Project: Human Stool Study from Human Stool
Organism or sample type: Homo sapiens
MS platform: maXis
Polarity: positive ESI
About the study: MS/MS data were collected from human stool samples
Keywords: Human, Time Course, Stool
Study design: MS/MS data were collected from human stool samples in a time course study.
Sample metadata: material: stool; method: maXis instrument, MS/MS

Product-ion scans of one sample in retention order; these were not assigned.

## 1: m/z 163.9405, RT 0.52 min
|m/z|rel_int|
|:---|:---|
|151.0397|62|
|147.1082|55|
|147.0889|59|
|147.0648|71|
|142.9717|68|
|138.9832|52|
|138.9574|62|
|120.0820|999|
|120.0513|67|
|119.0756|114|
|117.0572|64|
|111.9675|60|
|110.0762|55|
|107.0525|75|
|106.0717|58|
|103.0554|548|
|98.9637|59|
|83.9485|65|

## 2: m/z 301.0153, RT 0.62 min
|m/z|rel_int|
|:---|:---|
|223.0551|213|
|222.0612|43|
|221.0578|583|
|219.0420|73|
|206.0296|80|
|205.0338|27|
|204.0312|167|
|187.0933|155|
|186.1325|32|
|186.0893|999|
|185.0815|512|
|170.0705|57|
|169.0617|85|
|159.0776|59|
|158.0723|35|
|109.0704|33|
|108.0688|244|
|107.0607|96|

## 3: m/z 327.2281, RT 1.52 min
|m/z|rel_int|
|:---|:---|
|312.0688|109|
|311.1179|100|
|311.0678|557|
|294.0584|192|
|293.0566|999|
|281.1729|80|
|265.1166|83|
|265.0596|305|
|249.0676|205|
|246.8581|74|
|245.8785|87|
|224.0306|115|
|190.8930|70|
|188.0693|69|
|170.9784|73|
|146.9707|75|
|125.0295|89|
|96.9772|82|

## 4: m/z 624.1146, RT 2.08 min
|m/z|rel_int|
|:---|:---|
|622.0295|999|
|558.0187|39|
|541.0095|30|
|540.0062|140|
|477.9877|78|
|475.9940|47|
|455.9855|51|
|447.0716|29|
|415.9686|43|
|413.9728|24|
|403.0761|29|
|393.9676|60|
|385.0713|44|
|349.9632|22|
|331.9518|33|
|289.9397|22|
|252.0201|31|
|196.0629|50|

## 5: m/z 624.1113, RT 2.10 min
|m/z|rel_int|
|:---|:---|
|622.0286|999|
|558.0193|35|
|540.0071|149|
|477.9882|103|
|475.9930|37|
|455.9845|46|
|413.9756|30|
|393.9700|32|
|385.0693|32|
|352.9508|20|
|331.9529|20|
|329.9529|27|
|290.9342|22|
|267.9438|20|
|208.0312|24|
|196.0645|28|

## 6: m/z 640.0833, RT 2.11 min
|m/z|rel_int|
|:---|:---|
|524.0153|152|
|447.0294|249|
|446.0363|359|
|445.0287|679|
|444.0247|266|
|427.0188|751|
|426.0333|143|
|425.0189|130|
|418.1261|130|
|401.0428|318|
|384.0427|236|
|383.0278|999|
|356.0406|145|
|267.9928|179|
|237.0846|174|
|196.0577|340|
|178.0472|128|
|134.0597|162|

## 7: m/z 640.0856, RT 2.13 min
|m/z|rel_int|
|:---|:---|
|498.9516|165|
|482.9673|179|
|447.0417|248|
|446.0392|315|
|445.0305|910|
|444.0288|205|
|443.0338|168|
|427.0220|861|
|426.0322|162|
|401.0492|251|
|384.0360|325|
|383.0314|999|
|381.0324|292|
|365.0341|196|
|251.9766|199|
|196.0581|390|
|178.0496|256|
|134.0603|405|

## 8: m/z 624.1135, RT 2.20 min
|m/z|rel_int|
|:---|:---|
|622.1186|24|
|622.0296|999|
|558.0209|50|
|540.0054|107|
|478.9900|22|
|477.9903|36|
|475.9922|35|
|455.9849|39|
|447.0688|34|
|429.0673|35|
|415.9771|26|
|393.9723|38|
|385.0667|54|
|331.9482|24|
|270.0273|34|
|196.0592|49|
|190.0227|23|
|178.0490|26|

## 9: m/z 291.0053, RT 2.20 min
|m/z|rel_int|
|:---|:---|
|274.1129|227|
|267.9882|246|
|226.0345|162|
|224.0004|646|
|208.0286|150|
|206.9842|191|
|205.9905|999|
|196.0037|599|
|191.9765|239|
|181.9908|176|
|179.9731|155|
|177.9927|288|
|150.0567|167|
|131.9727|317|
|116.0494|193|
|115.9612|226|
|109.1002|140|
|108.0487|196|

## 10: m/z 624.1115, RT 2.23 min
|m/z|rel_int|
|:---|:---|
|622.0286|999|
|558.0180|89|
|540.0049|149|
|477.9901|60|
|475.9993|46|
|455.9881|45|
|447.0677|103|
|429.0558|44|
|415.9669|38|
|413.9728|40|
|403.0829|59|
|393.9711|43|
|385.0706|75|
|331.9556|39|
|270.0262|39|
|269.9325|35|
|208.0264|35|
|196.0603|58|

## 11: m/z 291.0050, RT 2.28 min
|m/z|rel_int|
|:---|:---|
|267.9913|196|
|223.9988|999|
|221.9856|176|
|206.9944|356|
|205.9909|900|
|203.9774|239|
|197.0106|301|
|196.0046|413|
|187.9793|174|
|181.9867|180|
|180.9801|176|
|177.9972|315|
|151.9791|192|
|150.0554|180|
|141.9665|214|
|133.9722|204|
|132.0420|394|
|108.0464|310|

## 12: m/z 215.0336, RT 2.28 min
|m/z|rel_int|
|:---|:---|
|208.0309|323|
|191.0360|220|
|190.0191|263|
|189.9934|139|
|188.9783|154|
|185.0141|155|
|178.0489|999|
|172.0055|168|
|168.0850|155|
|167.0058|145|
|154.0200|132|
|150.0983|122|
|148.9916|209|
|137.0484|154|
|136.0384|740|
|130.9822|213|
|109.0360|125|
|108.0453|272|

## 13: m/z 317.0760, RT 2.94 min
|m/z|rel_int|
|:---|:---|
|308.1595|104|
|300.0685|162|
|299.0652|644|
|297.0480|214|
|282.0620|313|
|281.0515|999|
|279.0411|147|
|273.1188|108|
|227.0743|147|
|209.1008|104|
|173.1164|112|
|171.8790|104|
|159.1186|105|
|146.0233|309|
|136.0750|124|
|136.0388|365|
|110.0691|153|
|108.0463|166|

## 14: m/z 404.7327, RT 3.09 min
|m/z|rel_int|
|:---|:---|
|361.2426|138|
|358.2053|115|
|279.1455|125|
|271.0398|134|
|253.1248|102|
|240.1340|156|
|239.1488|191|
|222.0966|128|
|203.1334|106|
|201.1164|106|
|195.0726|106|
|191.1186|127|
|173.1234|125|
|138.0940|118|
|129.1035|246|
|120.0810|999|
|119.0805|191|
|103.0545|106|

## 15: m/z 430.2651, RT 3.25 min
|m/z|rel_int|
|:---|:---|
|393.1068|190|
|296.1936|217|
|283.1328|163|
|279.1799|151|
|238.1265|234|
|230.1565|212|
|230.1225|182|
|229.1538|460|
|229.1217|535|
|228.1341|349|
|211.1098|214|
|203.1416|180|
|200.1389|680|
|183.1135|999|
|173.1282|174|
|171.1143|170|
|157.1337|449|
|155.1189|221|

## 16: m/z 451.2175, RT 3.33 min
|m/z|rel_int|
|:---|:---|
|328.1247|76|
|316.1698|79|
|313.2042|104|
|302.9818|80|
|265.1528|235|
|265.0842|66|
|263.1033|92|
|236.1053|82|
|235.1065|180|
|219.1448|82|
|219.0991|120|
|187.0765|183|
|170.1191|77|
|159.0793|294|
|141.0677|117|
|136.0731|95|
|121.0848|150|
|120.0815|999|

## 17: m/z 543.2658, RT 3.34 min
|m/z|rel_int|
|:---|:---|
|510.1943|221|
|439.1543|345|
|421.1560|129|
|336.1985|425|
|324.1302|184|
|318.1903|124|
|306.1151|206|
|296.1286|125|
|281.1392|146|
|280.1384|154|
|279.1323|999|
|254.1156|139|
|210.0680|139|
|195.0863|168|
|171.1491|164|
|167.0933|158|
|136.0777|155|
|110.0716|384|

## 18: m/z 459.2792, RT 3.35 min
|m/z|rel_int|
|:---|:---|
|253.0362|125|
|249.1588|153|
|247.1242|117|
|230.1193|122|
|229.1171|999|
|215.1429|177|
|213.1892|138|
|213.1584|440|
|211.1036|126|
|186.1678|157|
|185.2001|115|
|185.1648|648|
|183.1141|687|
|173.1277|155|
|155.1162|225|
|120.0816|152|
|118.0902|243|
|102.0590|162|

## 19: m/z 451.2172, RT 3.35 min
|m/z|rel_int|
|:---|:---|
|433.1638|104|
|393.9167|88|
|352.0731|90|
|323.2280|94|
|319.1114|94|
|265.1519|203|
|252.9793|137|
|245.1028|87|
|235.1059|316|
|211.2018|90|
|195.1179|91|
|191.0962|94|
|187.0742|105|
|185.0528|90|
|159.0717|162|
|141.0637|134|
|120.0804|999|
|107.0524|87|

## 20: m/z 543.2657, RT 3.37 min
|m/z|rel_int|
|:---|:---|
|538.2330|173|
|510.1939|119|
|482.1963|152|
|465.1800|112|
|440.1595|208|
|439.1614|290|
|409.1152|131|
|337.2038|148|
|336.2018|157|
|318.1876|131|
|281.1476|112|
|280.1347|212|
|279.1336|999|
|238.1294|118|
|223.0860|128|
|195.0902|296|
|157.1368|120|
|110.0721|309|

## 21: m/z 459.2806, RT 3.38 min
|m/z|rel_int|
|:---|:---|
|456.2204|196|
|442.1531|356|
|279.1133|191|
|274.0686|181|
|255.0257|193|
|230.1263|271|
|229.1179|999|
|213.1589|506|
|201.1177|214|
|201.0768|210|
|187.1481|179|
|185.1648|520|
|183.1140|511|
|166.0679|177|
|137.0701|186|
|129.1020|288|
|118.0869|292|
|110.9118|177|

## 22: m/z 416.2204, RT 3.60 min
|m/z|rel_int|
|:---|:---|
|416.2206|113|
|414.2140|81|
|379.1447|85|
|308.0959|80|
|295.1373|87|
|275.1240|96|
|274.1280|292|
|273.1214|999|
|256.1163|83|
|255.1065|210|
|253.1656|87|
|225.0952|80|
|182.0848|132|
|176.0821|81|
|166.0842|89|
|156.0114|348|
|142.0933|82|
|108.0419|297|

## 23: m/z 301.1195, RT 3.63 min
|m/z|rel_int|
|:---|:---|
|299.1119|156|
|286.0632|243|
|259.2553|208|
|214.0424|193|
|211.1033|179|
|202.0887|161|
|166.9834|183|
|159.0706|164|
|149.0623|161|
|147.0910|206|
|146.0178|159|
|136.0769|235|
|134.0686|161|
|134.0202|174|
|121.0831|263|
|120.0828|999|
|110.0551|159|
|103.0558|503|

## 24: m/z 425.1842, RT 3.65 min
|m/z|rel_int|
|:---|:---|
|388.0563|118|
|376.9612|118|
|358.9844|148|
|273.1241|999|
|255.1086|236|
|215.1347|132|
|214.0944|142|
|199.1064|135|
|183.1459|119|
|175.0871|147|
|166.0842|168|
|156.0639|130|
|156.0149|163|
|140.0684|364|
|136.0763|148|
|129.1026|140|
|110.0730|161|
|104.0542|189|

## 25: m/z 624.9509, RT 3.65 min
|m/z|rel_int|
|:---|:---|
|623.0322|246|
|622.9503|51|
|622.0269|999|
|558.0114|56|
|539.9996|138|
|477.9882|51|
|476.0037|54|
|413.9789|45|
|393.9716|91|
|339.2006|45|
|338.0098|45|
|331.9983|47|
|299.1188|44|
|215.0390|44|
|200.1408|66|
|184.0750|43|
|156.0154|52|
|140.0157|52|

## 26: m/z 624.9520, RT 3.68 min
|m/z|rel_int|
|:---|:---|
|623.0272|384|
|622.0276|999|
|558.0159|84|
|541.0139|72|
|540.0076|144|
|477.9813|99|
|455.9904|54|
|413.9842|72|
|393.9722|54|
|339.2562|46|
|331.9592|43|
|269.9370|44|
|217.1182|65|
|196.1006|117|
|194.1195|54|
|156.0112|51|
|140.0142|57|
|125.9925|52|

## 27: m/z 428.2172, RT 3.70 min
|m/z|rel_int|
|:---|:---|
|374.9608|78|
|339.2113|93|
|291.1312|155|
|275.1291|142|
|274.1259|216|
|273.1224|999|
|259.1092|93|
|255.1130|170|
|221.1435|105|
|201.1218|76|
|187.1026|74|
|185.0918|80|
|182.0826|97|
|138.0919|107|
|136.0765|88|
|129.1020|113|
|108.0480|95|
|104.0511|93|

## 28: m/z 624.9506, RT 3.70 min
|m/z|rel_int|
|:---|:---|
|623.0297|222|
|622.0294|999|
|558.0119|75|
|542.0054|33|
|540.0022|105|
|477.9771|79|
|475.9942|44|
|456.9787|33|
|455.9991|63|
|413.9811|40|
|411.9742|60|
|393.9682|58|
|376.9731|34|
|287.9488|66|
|269.9326|35|
|247.9381|36|
|156.0139|51|
|140.0152|32|

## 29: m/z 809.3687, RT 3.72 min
|m/z|rel_int|
|:---|:---|
|809.3616|224|
|720.3138|391|
|702.3121|242|
|573.2424|261|
|555.2412|345|
|459.2252|240|
|444.2037|544|
|426.1943|426|
|378.1639|426|
|343.1603|999|
|312.1512|338|
|308.1251|219|
|259.1046|251|
|244.0924|943|
|237.1218|640|
|231.1000|222|
|216.1009|468|
|183.1107|376|

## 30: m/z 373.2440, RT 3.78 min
|m/z|rel_int|
|:---|:---|
|312.1948|175|
|269.1059|127|
|250.0759|96|
|214.1085|112|
|208.0849|95|
|189.1214|196|
|187.1332|131|
|185.1294|367|
|171.1136|123|
|158.1356|118|
|157.1338|999|
|143.1198|196|
|139.0510|111|
|137.0239|115|
|136.0709|118|
|132.1019|338|
|129.0983|116|
|108.0501|97|

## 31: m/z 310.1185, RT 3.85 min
|m/z|rel_int|
|:---|:---|
|310.1163|244|
|294.1240|63|
|293.1471|92|
|293.1131|246|
|292.1084|999|
|250.1736|69|
|247.0857|148|
|197.0806|78|
|175.0125|103|
|165.0604|97|
|163.0491|64|
|145.0685|104|
|136.0392|210|
|130.0652|732|
|120.0809|82|
|108.0453|208|
|102.0470|62|
|62.9964|61|

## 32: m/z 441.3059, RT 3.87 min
|m/z|rel_int|
|:---|:---|
|403.0952|152|
|389.1241|158|
|384.2406|165|
|360.9420|154|
|356.0794|152|
|309.1407|154|
|278.1514|156|
|248.0997|160|
|229.1486|254|
|215.1402|999|
|207.1130|238|
|199.1770|185|
|197.1273|353|
|180.0695|150|
|129.1028|162|
|120.0825|201|
|110.0758|333|
|101.0755|152|

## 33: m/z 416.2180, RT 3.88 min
|m/z|rel_int|
|:---|:---|
|416.2169|38|
|327.1105|23|
|275.1129|38|
|274.1243|123|
|273.1235|999|
|260.0918|27|
|256.1136|41|
|255.1128|263|
|227.1203|25|
|214.1105|23|
|204.1442|22|
|200.0942|23|
|194.1151|22|
|164.0682|20|
|157.1329|26|
|156.0114|24|
|138.0894|31|
|126.0900|20|

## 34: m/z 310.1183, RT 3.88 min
|m/z|rel_int|
|:---|:---|
|293.1071|199|
|292.1063|999|
|272.8988|102|
|248.0904|90|
|169.9353|103|
|149.0214|92|
|148.0766|93|
|146.9877|127|
|136.0794|96|
|136.0388|149|
|134.0942|86|
|131.0890|86|
|131.0632|124|
|130.0660|679|
|129.1030|87|
|108.0441|127|
|103.0529|91|
|102.0571|97|

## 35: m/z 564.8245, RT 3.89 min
|m/z|rel_int|
|:---|:---|
|510.2715|187|
|439.2276|316|
|370.1734|178|
|348.1913|334|
|342.1773|196|
|326.1436|496|
|310.1237|158|
|277.1530|292|
|250.1642|198|
|249.1579|575|
|229.0905|219|
|216.1318|160|
|215.1378|237|
|212.1031|285|
|200.1396|202|
|137.0787|163|
|136.0757|999|
|129.1010|235|

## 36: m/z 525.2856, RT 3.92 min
|m/z|rel_int|
|:---|:---|
|325.1841|109|
|323.1909|129|
|322.1876|187|
|311.1831|110|
|298.1442|445|
|288.1546|129|
|258.1595|122|
|251.1529|139|
|210.1068|128|
|209.1053|371|
|191.1160|152|
|188.1081|154|
|187.1072|999|
|181.1091|123|
|169.0956|307|
|129.0999|127|
|120.0817|197|
|110.0742|236|

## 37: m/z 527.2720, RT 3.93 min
|m/z|rel_int|
|:---|:---|
|411.2214|122|
|323.1951|124|
|322.1871|380|
|313.6975|107|
|298.1386|108|
|288.1520|207|
|265.1217|143|
|209.1019|789|
|192.0775|296|
|191.1210|100|
|187.1078|999|
|173.1327|107|
|169.0966|222|
|166.0588|160|
|141.1023|108|
|129.1037|194|
|121.0851|110|
|120.0816|301|

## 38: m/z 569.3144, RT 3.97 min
|m/z|rel_int|
|:---|:---|
|569.3119|999|
|497.8015|92|
|460.6941|87|
|397.2974|86|
|363.0334|82|
|285.0131|103|
|254.9879|88|
|240.0599|77|
|229.1789|79|
|227.1792|78|
|205.0795|84|
|200.1311|77|
|189.0642|94|
|185.1342|86|
|156.0117|139|
|142.0580|77|
|139.9903|79|
|129.0993|165|

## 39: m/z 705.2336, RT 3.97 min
|m/z|rel_int|
|:---|:---|
|705.2349|999|
|644.0045|134|
|551.1688|107|
|543.1483|104|
|524.3799|108|
|519.5887|104|
|462.9976|99|
|416.7336|107|
|349.1050|117|
|347.0937|156|
|257.1668|97|
|236.0423|112|
|229.1608|97|
|215.1431|104|
|213.0838|124|
|173.1373|112|
|143.0415|104|
|116.0251|97|

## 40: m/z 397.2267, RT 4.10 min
|m/z|rel_int|
|:---|:---|
|391.1945|249|
|381.1008|215|
|340.1847|219|
|304.1634|239|
|246.0774|473|
|244.1275|301|
|233.1636|204|
|229.0700|210|
|228.0614|314|
|226.1179|496|
|212.0970|200|
|209.0918|367|
|173.1294|999|
|130.1086|251|
|129.1038|393|
|120.0821|299|
|119.9786|202|
|110.0720|286|

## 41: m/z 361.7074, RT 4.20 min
|m/z|rel_int|
|:---|:---|
|359.1619|164|
|316.2374|129|
|304.1631|220|
|244.1306|153|
|226.1210|663|
|226.0502|149|
|224.0324|174|
|209.0900|387|
|201.1209|155|
|186.1280|139|
|184.1093|212|
|180.1051|153|
|180.0633|278|
|173.1271|632|
|162.0551|746|
|129.1015|999|
|121.0878|185|
|120.0814|634|

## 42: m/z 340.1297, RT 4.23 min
|m/z|rel_int|
|:---|:---|
|340.1284|393|
|325.0788|191|
|324.1218|113|
|323.1216|254|
|322.1175|999|
|307.0707|425|
|290.0627|179|
|277.1015|96|
|263.0763|108|
|204.0845|107|
|173.0685|101|
|161.0793|134|
|160.0759|968|
|146.0566|97|
|136.0404|221|
|133.0787|89|
|108.0443|111|
|95.0820|89|

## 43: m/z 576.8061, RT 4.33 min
|m/z|rel_int|
|:---|:---|
|434.2222|99|
|361.1580|118|
|323.1854|141|
|322.1865|910|
|304.1784|108|
|298.1415|247|
|287.1827|124|
|286.1761|567|
|209.1027|999|
|192.0764|255|
|189.1222|107|
|181.1092|127|
|170.1012|146|
|169.0971|548|
|141.1018|353|
|120.0823|247|
|118.0863|118|
|110.0709|114|

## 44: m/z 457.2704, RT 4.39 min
|m/z|rel_int|
|:---|:---|
|440.1566|288|
|439.1490|890|
|422.1400|214|
|421.1396|999|
|403.1263|537|
|375.1270|158|
|360.1456|156|
|341.2374|164|
|317.1096|345|
|299.0993|315|
|229.1554|197|
|217.0791|205|
|215.1385|140|
|190.0838|136|
|189.0875|206|
|129.1043|244|
|126.0530|144|
|102.0557|140|

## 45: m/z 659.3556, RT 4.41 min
|m/z|rel_int|
|:---|:---|
|511.2874|144|
|333.1456|137|
|288.1184|124|
|287.1443|127|
|246.1092|340|
|230.1605|276|
|229.1537|999|
|228.0972|588|
|226.1550|277|
|185.0903|128|
|175.0724|162|
|171.1116|164|
|159.0750|140|
|157.0981|124|
|157.0618|326|
|147.0749|188|
|131.0799|116|
|129.1008|139|

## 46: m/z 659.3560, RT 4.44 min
|m/z|rel_int|
|:---|:---|
|592.3430|143|
|511.2846|193|
|493.3053|162|
|333.1373|191|
|315.1300|206|
|313.1837|167|
|288.1179|148|
|268.1275|160|
|246.1085|440|
|230.1579|235|
|229.1549|999|
|228.0969|599|
|226.1543|372|
|189.0871|183|
|175.0708|434|
|157.0608|480|
|147.0749|199|
|120.0809|185|

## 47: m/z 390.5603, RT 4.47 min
|m/z|rel_int|
|:---|:---|
|367.1359|373|
|350.1057|129|
|349.1223|128|
|285.1350|182|
|257.1400|142|
|253.0926|326|
|236.0656|174|
|235.0794|128|
|225.0958|234|
|211.1065|137|
|207.0859|177|
|202.0805|148|
|188.1435|128|
|178.1309|168|
|157.1344|412|
|129.1021|357|
|120.0810|217|
|110.0720|999|

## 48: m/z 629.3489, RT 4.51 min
|m/z|rel_int|
|:---|:---|
|575.3270|250|
|528.8501|235|
|503.0950|297|
|487.1223|258|
|476.1138|341|
|402.2468|256|
|395.1901|261|
|331.1000|460|
|321.1257|287|
|303.0865|999|
|229.1569|274|
|195.0237|250|
|185.0914|426|
|185.0178|235|
|167.0778|315|
|158.0978|258|
|157.0959|256|
|153.0177|256|

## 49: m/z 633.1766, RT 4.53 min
|m/z|rel_int|
|:---|:---|
|633.1804|999|
|530.3051|92|
|526.6084|96|
|411.1044|95|
|392.4550|101|
|355.0883|95|
|331.1000|442|
|325.0605|104|
|289.0892|124|
|258.1082|100|
|233.0621|92|
|201.1216|95|
|199.1025|153|
|165.1013|95|
|156.0942|98|
|153.0226|110|
|127.0872|96|
|104.0507|103|

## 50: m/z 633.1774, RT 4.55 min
|m/z|rel_int|
|:---|:---|
|633.1769|999|
|531.7982|131|
|491.1450|168|
|483.1177|177|
|412.0883|131|
|401.3729|138|
|376.1595|134|
|375.9475|138|
|371.6510|134|
|359.1617|166|
|333.9913|146|
|276.1184|134|
|261.0994|129|
|249.1549|187|
|238.1604|148|
|215.0907|149|
|173.1337|222|
|136.0903|136|

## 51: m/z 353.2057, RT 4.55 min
|m/z|rel_int|
|:---|:---|
|257.1082|122|
|245.0160|116|
|231.0424|144|
|214.1035|121|
|200.0018|110|
|196.0938|234|
|177.0529|158|
|171.1246|115|
|170.1169|999|
|166.0478|134|
|164.0746|228|
|148.0425|123|
|140.1080|349|
|138.0941|324|
|127.1129|180|
|127.0894|122|
|110.0612|179|
|91.0562|128|

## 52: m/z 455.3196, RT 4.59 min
|m/z|rel_int|
|:---|:---|
|439.1520|242|
|421.1453|203|
|403.1212|208|
|400.0638|242|
|361.1077|259|
|349.1061|195|
|300.8166|172|
|267.0623|185|
|255.0621|231|
|239.0639|154|
|229.1503|152|
|228.1796|206|
|227.1760|727|
|199.1799|999|
|185.1720|163|
|120.0780|152|
|116.0696|240|
|107.0521|189|

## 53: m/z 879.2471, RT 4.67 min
|m/z|rel_int|
|:---|:---|
|879.2531|999|
|581.2623|51|
|525.1249|88|
|509.1488|203|
|485.3118|55|
|454.0749|49|
|448.1082|72|
|383.2552|57|
|367.0835|66|
|364.0792|52|
|363.0597|59|
|353.1110|60|
|331.1000|70|
|321.0542|62|
|263.0582|73|
|244.1268|50|
|173.0509|82|
|145.0477|85|

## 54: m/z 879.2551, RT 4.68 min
|m/z|rel_int|
|:---|:---|
|879.2512|999|
|877.5074|31|
|876.7623|34|
|525.1094|81|
|510.1487|48|
|509.1444|98|
|469.0742|33|
|449.1192|30|
|448.1141|94|
|367.0854|31|
|331.1001|38|
|263.0635|40|
|233.0881|29|
|226.1185|32|
|219.0193|38|
|215.0660|30|
|187.0730|39|
|135.0446|70|

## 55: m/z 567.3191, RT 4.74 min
|m/z|rel_int|
|:---|:---|
|538.2480|198|
|495.2589|252|
|399.1139|195|
|353.1856|200|
|327.1940|200|
|308.1741|371|
|257.1381|267|
|239.1044|428|
|238.1217|240|
|229.1493|287|
|209.1055|252|
|189.0882|999|
|182.0788|314|
|171.0751|393|
|165.0578|218|
|155.0737|354|
|136.0748|317|
|129.1042|307|

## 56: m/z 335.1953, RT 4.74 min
|m/z|rel_int|
|:---|:---|
|329.8663|57|
|313.1998|87|
|267.9952|67|
|241.1019|77|
|238.0744|57|
|234.1100|60|
|213.1364|65|
|211.1150|103|
|210.1129|999|
|209.1000|76|
|199.1564|57|
|180.0443|57|
|164.0721|122|
|155.9972|57|
|141.0576|141|
|136.0777|243|
|110.0929|64|
|106.1290|57|

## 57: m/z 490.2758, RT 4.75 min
|m/z|rel_int|
|:---|:---|
|331.2152|132|
|313.1933|166|
|304.1703|124|
|275.1747|143|
|259.1483|164|
|258.1633|124|
|244.1291|243|
|233.1658|160|
|226.1190|259|
|206.1255|123|
|205.1185|300|
|201.1219|256|
|174.1332|124|
|173.1283|999|
|160.1163|163|
|159.1107|261|
|129.1039|427|
|118.0878|284|

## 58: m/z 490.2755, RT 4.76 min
|m/z|rel_int|
|:---|:---|
|488.3100|144|
|391.2009|153|
|371.2511|138|
|259.1459|130|
|244.1305|432|
|241.1308|141|
|226.1196|376|
|214.1267|168|
|209.0942|181|
|205.1182|330|
|174.1299|194|
|173.1286|999|
|169.0914|159|
|159.1114|197|
|153.1033|133|
|129.1039|602|
|120.0827|184|
|118.0863|516|

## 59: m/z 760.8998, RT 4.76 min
|m/z|rel_int|
|:---|:---|
|751.8881|200|
|702.8521|205|
|616.2954|265|
|578.3044|175|
|546.2902|243|
|498.2199|252|
|445.1927|183|
|343.1984|205|
|301.1535|181|
|290.1745|170|
|272.1565|207|
|229.1168|521|
|219.1327|767|
|202.1290|181|
|201.1230|999|
|173.1291|340|
|173.0927|213|
|129.1035|200|

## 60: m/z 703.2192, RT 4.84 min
|m/z|rel_int|
|:---|:---|
|703.2175|999|
|673.2704|126|
|633.3101|192|
|559.0551|115|
|523.7470|115|
|471.1412|115|
|466.5659|115|
|454.0621|118|
|450.2833|112|
|398.2168|135|
|347.0980|156|
|315.2233|108|
|215.1459|108|
|215.0730|135|
|204.0843|130|
|185.0429|106|
|181.0940|109|
|157.1343|106|

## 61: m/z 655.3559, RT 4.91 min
|m/z|rel_int|
|:---|:---|
|655.3483|999|
|653.3647|288|
|652.8425|384|
|652.3485|285|
|541.1044|191|
|444.9303|186|
|429.6715|177|
|399.1142|179|
|295.1619|166|
|285.1770|170|
|271.1841|175|
|261.1272|207|
|210.1121|228|
|209.9128|173|
|169.0998|207|
|129.1037|265|
|115.0508|179|
|110.0742|214|

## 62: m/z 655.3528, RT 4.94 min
|m/z|rel_int|
|:---|:---|
|655.3565|999|
|652.8432|210|
|437.2336|214|
|427.9960|223|
|424.1269|208|
|407.1479|359|
|393.2072|177|
|377.9466|168|
|343.1009|168|
|277.0915|184|
|271.0825|264|
|243.1145|188|
|238.0837|177|
|199.0948|258|
|178.1133|188|
|133.0856|708|
|129.1017|230|
|120.0837|240|

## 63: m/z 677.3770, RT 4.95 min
|m/z|rel_int|
|:---|:---|
|675.3374|721|
|674.8547|774|
|674.3475|688|
|595.3360|609|
|462.0965|509|
|432.0585|655|
|410.0009|509|
|375.4622|503|
|360.1820|523|
|355.1949|615|
|330.1157|562|
|279.1370|695|
|270.1867|576|
|243.1172|714|
|213.0172|523|
|180.1032|675|
|133.0860|999|
|120.0826|820|

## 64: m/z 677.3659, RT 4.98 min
|m/z|rel_int|
|:---|:---|
|677.3667|999|
|675.3784|106|
|674.8624|119|
|674.3542|200|
|543.0607|107|
|540.9736|113|
|497.4738|127|
|437.2389|110|
|347.1936|120|
|341.1129|116|
|312.2347|105|
|274.1383|106|
|187.1112|112|
|155.0686|126|
|151.0643|113|
|134.0897|127|
|120.0831|211|
|110.0742|162|

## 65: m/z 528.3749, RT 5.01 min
|m/z|rel_int|
|:---|:---|
|342.2050|231|
|305.0966|193|
|295.1040|183|
|285.1930|269|
|285.1301|201|
|284.1940|644|
|272.1606|185|
|245.1858|262|
|229.1480|195|
|229.1143|350|
|201.1207|229|
|185.1646|451|
|185.1276|972|
|181.0916|288|
|173.0924|336|
|157.1343|999|
|120.0788|206|
|112.1169|185|

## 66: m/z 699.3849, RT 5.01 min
|m/z|rel_int|
|:---|:---|
|696.8696|603|
|696.3734|999|
|602.2090|237|
|556.3005|259|
|545.5046|228|
|525.2726|240|
|498.1789|225|
|434.6676|328|
|393.2105|297|
|305.1569|393|
|304.0212|225|
|285.1737|340|
|271.9442|287|
|250.0291|315|
|224.1039|237|
|211.1675|228|
|173.1319|312|
|133.0847|500|

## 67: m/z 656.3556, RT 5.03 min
|m/z|rel_int|
|:---|:---|
|463.2303|236|
|406.2117|243|
|377.1455|410|
|371.2476|280|
|349.1523|326|
|343.2007|340|
|265.1176|349|
|262.1606|236|
|243.1033|267|
|233.1635|256|
|230.0778|999|
|215.1388|381|
|177.1031|280|
|173.0573|322|
|145.0591|375|
|136.0748|483|
|133.0854|260|
|120.0813|309|

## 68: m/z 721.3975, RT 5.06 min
|m/z|rel_int|
|:---|:---|
|721.3878|999|
|718.3895|191|
|539.6619|104|
|512.6984|110|
|479.1571|143|
|437.2372|154|
|371.1976|133|
|365.1443|98|
|263.1144|94|
|243.1314|179|
|234.1774|96|
|227.1047|125|
|217.1055|174|
|211.1388|121|
|201.1253|94|
|177.1107|114|
|134.0714|97|
|133.0875|185|

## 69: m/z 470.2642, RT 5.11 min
|m/z|rel_int|
|:---|:---|
|470.2641|377|
|453.1660|43|
|435.1526|40|
|347.1837|35|
|346.1830|175|
|345.1801|999|
|344.1726|29|
|303.1654|33|
|285.1585|49|
|273.1540|22|
|272.1549|51|
|180.1023|52|
|178.0850|32|
|166.0849|95|
|126.0919|73|
|108.0814|20|

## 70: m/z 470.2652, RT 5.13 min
|m/z|rel_int|
|:---|:---|
|470.2633|538|
|454.1718|40|
|453.1599|216|
|435.1496|142|
|421.1385|42|
|403.1304|82|
|359.2481|36|
|346.1838|235|
|345.1801|999|
|344.1751|80|
|343.1602|52|
|285.1566|62|
|271.1455|45|
|227.1754|41|
|185.1367|38|
|180.1029|137|
|166.0863|196|
|126.0922|56|

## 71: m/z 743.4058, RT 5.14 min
|m/z|rel_int|
|:---|:---|
|743.4010|999|
|740.8967|401|
|740.3972|162|
|618.1607|139|
|521.9471|158|
|481.2534|136|
|437.2270|208|
|432.7420|143|
|423.2265|160|
|303.1722|163|
|287.1505|148|
|270.1848|263|
|261.1272|160|
|243.1102|182|
|233.1620|146|
|221.0562|134|
|177.1110|186|
|133.0883|208|

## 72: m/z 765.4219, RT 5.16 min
|m/z|rel_int|
|:---|:---|
|765.4160|999|
|763.3420|129|
|762.9182|357|
|762.4008|152|
|717.4266|138|
|692.9561|135|
|635.3147|120|
|571.1050|114|
|569.3109|123|
|525.2804|210|
|481.2500|114|
|393.2110|123|
|348.0423|114|
|305.1568|148|
|234.1286|114|
|177.1119|130|
|133.0824|149|
|120.0831|141|

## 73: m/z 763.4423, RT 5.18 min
|m/z|rel_int|
|:---|:---|
|760.2958|479|
|525.2894|437|
|521.9163|353|
|481.2657|483|
|463.6902|335|
|419.2186|604|
|415.2542|372|
|399.0589|344|
|393.2003|497|
|285.1335|446|
|284.1274|362|
|199.0949|502|
|177.1114|376|
|159.0907|344|
|145.0757|349|
|133.0867|999|
|129.0997|437|
|76.9019|339|

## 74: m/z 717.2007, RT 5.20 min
|m/z|rel_int|
|:---|:---|
|717.1973|999|
|506.5008|158|
|487.2044|138|
|487.1416|303|
|463.1037|138|
|361.0705|140|
|350.1218|136|
|348.0966|138|
|347.0882|307|
|308.1943|136|
|231.1119|136|
|230.1097|142|
|201.0968|138|
|198.0936|196|
|185.0399|134|
|129.0990|256|
|120.0815|263|
|118.0680|147|
